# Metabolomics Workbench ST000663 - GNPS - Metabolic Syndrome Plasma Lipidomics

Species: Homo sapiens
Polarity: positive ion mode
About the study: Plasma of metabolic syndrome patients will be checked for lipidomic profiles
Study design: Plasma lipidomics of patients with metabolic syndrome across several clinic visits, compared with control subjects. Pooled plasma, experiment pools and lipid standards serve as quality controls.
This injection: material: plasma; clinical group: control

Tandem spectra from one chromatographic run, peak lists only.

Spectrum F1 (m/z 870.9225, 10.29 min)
233.1902 47
313.2729 10
523.4667 43
549.4820 53
551.4938 62
571.4683 44
573.4883 28
573.5934 11
575.5004 42
577.5121 13
597.4778 64
599.5023 25
603.5262 100
625.5125 10
783.5674 82
835.7115 14
853.7095 43
853.7390 28

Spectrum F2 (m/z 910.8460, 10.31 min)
269.2257 6
287.2357 9
313.2664 8
339.2872 12
563.4969 35
577.5141 59
589.5146 100
591.5311 21
601.5126 13
611.4980 60
613.5141 17
623.5000 19
625.5155 26
637.5120 45
651.5307 12
875.7408 7
892.8408 26
893.7506 70

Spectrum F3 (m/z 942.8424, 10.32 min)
88.1133 30
605.5446 1
631.5584 3
925.7635 1
927.7274 1
939.7977 1
942.8399 100

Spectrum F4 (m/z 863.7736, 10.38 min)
59.0632 6
237.2190 4
239.2341 4
265.2506 5
313.2723 5
548.4752 3
549.4805 45
551.4984 29
563.4884 5
565.5045 6
566.5189 4
575.4969 49
577.5118 43
589.5042 6
603.5283 31
604.5270 4
846.7386 4
863.7728 100

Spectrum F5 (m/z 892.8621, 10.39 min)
59.0645 2
88.1134 100
575.4941 2
577.5129 20
579.5226 9
589.5106 4
599.4979 3
605.5391 10
827.6438 2
857.7155 5
875.6960 2

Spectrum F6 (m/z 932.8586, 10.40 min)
60.0832 2
102.1287 77
932.8518 100

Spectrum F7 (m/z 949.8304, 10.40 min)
311.2375 5
339.2861 6
341.3018 7
601.5145 6
602.5176 12
603.5282 62
604.5335 100
625.5155 5
626.5179 9
627.5281 25
628.5321 37
647.5001 9
648.5000 20
649.5126 14
650.5172 28
651.5263 6
652.5319 15
932.7705 44

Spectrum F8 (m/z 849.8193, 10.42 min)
239.2356 2
263.2356 2
313.2724 2
548.4709 2
549.4830 41
550.4865 65
551.4984 33
552.5017 54
575.4986 66
576.5016 100
577.5145 24
578.5167 45
603.5303 7
604.5332 17
832.7379 6
847.0356 3

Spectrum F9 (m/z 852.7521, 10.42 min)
549.4785 32
550.4900 50
551.4966 41
552.5002 67
553.5034 36
554.5076 25
555.5101 12
575.4973 41
576.5027 70
577.5106 63
578.5136 100
579.5173 62
580.5186 15
581.5258 18
604.5317 16
605.5381 10
606.5493 9
607.5491 12

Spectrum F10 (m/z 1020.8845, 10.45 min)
88.1124 23
146.0843 1
515.4135 3
577.5047 2
603.5225 5
625.5084 3
625.5473 2
875.7697 5
880.7303 6
943.7527 1
960.6800 5
960.7303 4
960.7661 6
961.7659 3
1003.6992 1
1003.7439 1
1003.8043 1
1020.8824 100

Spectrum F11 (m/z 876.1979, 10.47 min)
263.2360 5
264.2393 2
265.2509 3
313.2717 3
339.2874 2
574.4885 3
575.4980 61
576.5010 90
577.5128 58
578.5157 84
601.5134 61
602.5164 100
603.5306 6
604.5319 13
840.7440 5
858.7551 25
872.9653 4

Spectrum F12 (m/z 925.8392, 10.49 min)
287.2355 8
313.2541 9
339.2879 7
577.5148 65
578.5188 100
603.5313 43
604.5346 78
605.5442 14
606.5486 23
623.4996 13
624.5031 26
625.5142 23
626.5185 48
627.5308 11
628.5325 22
651.5280 14
652.5334 34
908.7714 59

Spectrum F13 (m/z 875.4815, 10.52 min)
263.2371 4
313.2723 5
339.2870 3
551.5013 11
552.5012 3
573.4841 7
575.5005 94
576.5037 19
577.5153 100
578.5166 21
579.5310 6
601.5158 99
602.5181 23
603.5320 12
604.5320 3
857.7532 9
858.7567 4

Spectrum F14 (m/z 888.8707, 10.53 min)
265.2516 2
339.2881 2
575.4997 11
577.5147 3
587.4998 3
589.5151 100
591.5302 58
601.5151 57
603.5308 39
615.5314 14
617.5461 3
871.7672 12

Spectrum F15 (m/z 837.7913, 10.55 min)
523.4695 8
524.4673 6
535.4737 7
536.4673 8
537.4852 46
538.4864 63
549.4893 7
550.4916 9
551.4993 15
552.5014 29
563.4974 41
564.5034 100
565.5067 9
566.5133 13
577.5195 26
578.5192 66
580.5369 9
592.5339 18

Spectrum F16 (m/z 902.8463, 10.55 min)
340.2905 6
573.4822 7
577.5129 24
578.5176 63
579.5189 55
600.5041 18
601.5109 43
602.5181 68
603.5239 100
604.5334 47
605.5361 65
606.5463 11
607.5555 13
627.5342 7
628.5325 30
629.5380 40
867.7566 10
885.7742 51

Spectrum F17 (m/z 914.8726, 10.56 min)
587.4999 6
589.5134 12
591.5313 14
593.5415 7
599.4949 8
601.5132 70
603.5307 14
615.5312 100
617.5463 77
619.5584 3
627.5301 19
629.5490 11
632.6349 8
634.6507 7
641.5408 6
879.7834 5
896.8697 10
897.7856 31

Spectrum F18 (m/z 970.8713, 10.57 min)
88.1138 21
333.2913 1
603.5458 3
605.5434 1
605.5689 2
611.2592 1
621.2861 1
845.5135 1
863.5400 4
863.5743 3
875.5594 1
905.6246 1
935.6610 1
953.6879 1
953.7677 1
953.8109 10
953.9196 1
970.8685 100

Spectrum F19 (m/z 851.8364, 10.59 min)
239.2357 3
549.4839 4
550.4865 7
551.4988 55
552.5018 73
577.5137 72
578.5173 100
579.5276 2
580.5327 4
606.5483 4
834.7554 4
849.0458 3

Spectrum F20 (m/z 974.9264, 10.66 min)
88.1131 100
89.1166 18
102.1279 4
116.1438 99

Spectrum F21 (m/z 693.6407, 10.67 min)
81.0709 2
135.1145 3
147.1164 4
161.1305 2
162.1371 4
163.1427 2
165.1632 2
203.1767 2
205.1879 2
216.1795 3
244.2119 3
288.2687 2
369.3514 35
370.1747 2
370.3522 86
371.3578 100
372.3606 40
676.6005 5

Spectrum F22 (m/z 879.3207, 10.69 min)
549.4877 3
575.4966 2
576.5033 9
577.5114 38
578.5187 91
579.5215 100
580.5333 8
581.5375 8
603.5294 15
604.5327 56
605.5366 78
606.5458 3
607.5569 3
861.7784 6

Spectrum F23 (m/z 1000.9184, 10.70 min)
88.1136 13
89.1171 4
116.1425 18
578.5220 3
604.5374 4
919.6085 4
1000.9128 100

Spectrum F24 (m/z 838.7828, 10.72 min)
537.4636 2
537.4861 17
551.4993 25
565.5115 62
579.5231 20
593.5412 5
773.5228 2
838.7762 100

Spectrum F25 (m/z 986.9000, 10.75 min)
60.0807 1
88.1130 5
102.1292 23
338.2798 1
591.5198 2
603.5114 1
639.5619 2
665.5764 1
983.7563 2
986.8969 100

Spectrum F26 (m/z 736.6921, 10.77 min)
88.0772 8
88.1136 100
116.1431 2
178.9964 3
194.9960 5
210.9913 2
333.1613 3
334.1539 3
369.3539 4
431.2737 9
449.2955 5
683.5415 10
701.4180 8
701.5586 18
701.5891 9
719.5722 4
719.5980 4
736.6901 79

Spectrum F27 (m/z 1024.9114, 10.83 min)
88.1142 15
102.1279 3
369.3577 5
599.5067 2
607.5922 2
879.8187 14
964.7154 5
964.7535 16
986.7663 1
1024.9055 100

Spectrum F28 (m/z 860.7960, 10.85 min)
99.1287 2
537.5136 7
561.5161 70
561.5637 5
563.5393 100
565.5456 10
573.4773 12
575.4934 15
575.5228 5
587.5330 83
587.5839 5
589.5390 20
601.5182 20
603.5354 13
759.5706 20
843.7466 5
843.7886 40
860.8057 47

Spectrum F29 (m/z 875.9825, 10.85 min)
184.0696 8
575.4889 12
576.4782 6
576.5056 82
576.5497 8
576.5981 14
577.5169 44
578.5231 79
601.5036 53
602.5161 100
602.5517 13
604.5413 14
604.6263 6
788.5927 22
788.6371 24
858.7364 16
858.8391 11
858.8710 7

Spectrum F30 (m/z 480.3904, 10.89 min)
88.1135 100
89.1166 60
102.1292 25
149.0451 2
223.0650 3
281.0540 5
480.3865 41
